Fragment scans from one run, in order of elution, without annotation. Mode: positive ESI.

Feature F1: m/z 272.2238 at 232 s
strong (>30%): 159.0715 172.0798 184.0797 185.0887 270.1896
medium (5-30%): 146.0668 160.0729 168.0810 173.0829 175.0674 186.0865 198.0962 199.0984
weak (<5%): 115.0628 155.0652 169.0732 211.0061 242.1518

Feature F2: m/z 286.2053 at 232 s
strong (>30%): 159.0729 172.0802 175.0671 184.0807 198.0960
medium (5-30%): 130.0756 146.0612 147.0720 158.0622 162.0552 174.0582 183.0757 185.0832 186.0914 188.0721 199.1021 212.1083 284.2028

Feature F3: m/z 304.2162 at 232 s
strong (>30%): 286.1837 287.1891
medium (5-30%): 130.0652 131.0630 133.0774 146.0657 159.0693 172.0815 174.0599 175.0626 176.0721 184.0791 185.0824 186.0559 188.0730 198.1020 212.1152 302.1796

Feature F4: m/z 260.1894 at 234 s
strong (>30%): 159.0716 175.0676 186.0952
medium (5-30%): 146.0651 147.0721 158.0663 160.0763 162.0598 172.0795 176.0722 188.0753 189.0836
weak (<5%): 130.0700 148.0749 173.0841 174.0615 187.0979 200.1131

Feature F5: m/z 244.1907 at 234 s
strong (>30%): 159.0721 172.0798 186.0599
medium (5-30%): 71.0741 84.9602 120.0571 130.0666 142.0703 145.0564 146.0715 153.0320 160.0756 161.0916 175.0711 184.0843 185.0894 202.0930 242.1587

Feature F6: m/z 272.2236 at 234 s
strong (>30%): 159.0715 172.0799 184.0798 185.0855 270.1900
medium (5-30%): 160.0774 168.0863 173.0870 175.0676 186.0912 198.0927
weak (<5%): 119.8498 158.0676 170.0972 183.0757 189.0876 199.1020 214.1193

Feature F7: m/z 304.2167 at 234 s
strong (>30%): 286.1879
medium (5-30%): 130.0702 158.0631 159.0716 160.0766 172.0769 175.0661 176.0731 184.0765 198.0947 287.1842
weak (<5%): 186.0547 188.0804 199.1020 256.1765 284.1666 286.9645 302.1685

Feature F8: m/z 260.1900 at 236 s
strong (>30%): 159.0730 175.0673 186.0955
medium (5-30%): 146.0635 147.0708 158.0649 160.0745 162.0592 172.0799 176.0714 187.0970 188.0759
weak (<5%): 130.0685 144.0496 163.0608 173.0859 200.1111 242.1585

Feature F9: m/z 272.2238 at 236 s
strong (>30%): 159.0716 172.0786 184.0797 185.0862 270.1905
medium (5-30%): 160.0774 168.0838 173.0796 174.0857 175.0682 186.0899 188.0699 198.0973
weak (<5%): 143.0977 158.0680 176.0704 212.8154 214.1231

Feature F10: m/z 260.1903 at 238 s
strong (>30%): 159.0729 175.0674 186.0955
medium (5-30%): 144.0511 146.0634 147.0716 158.0657 160.0749 162.0593 172.0801 173.0842 176.0730 187.0973 188.0744
weak (<5%): 130.0689 163.0618 200.1111 214.1259

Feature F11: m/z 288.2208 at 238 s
strong (>30%): 146.0645 159.0711 162.0568 175.0662 184.0789 185.0813 186.0910 188.0747 198.0967 286.1843
medium (5-30%): 130.0689 156.0854 158.0602 160.0773 172.0789 173.0910 176.0737 200.0966

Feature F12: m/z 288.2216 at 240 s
strong (>30%): 159.0715 175.0681 286.1862
medium (5-30%): 146.0678 158.0663 160.0743 162.0594 172.0794 174.0574 184.0809 185.0908 186.0723 188.0722 189.0828 198.0945 199.1050 202.0905 270.1855

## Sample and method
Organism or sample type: Pseudomonas aeruginosa
Instrument: microTOF LC
Genotype: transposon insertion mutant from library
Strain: PA14
Extract: ethyl acetate/methanol
Title: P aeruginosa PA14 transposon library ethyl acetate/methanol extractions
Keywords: proteomics
Accession: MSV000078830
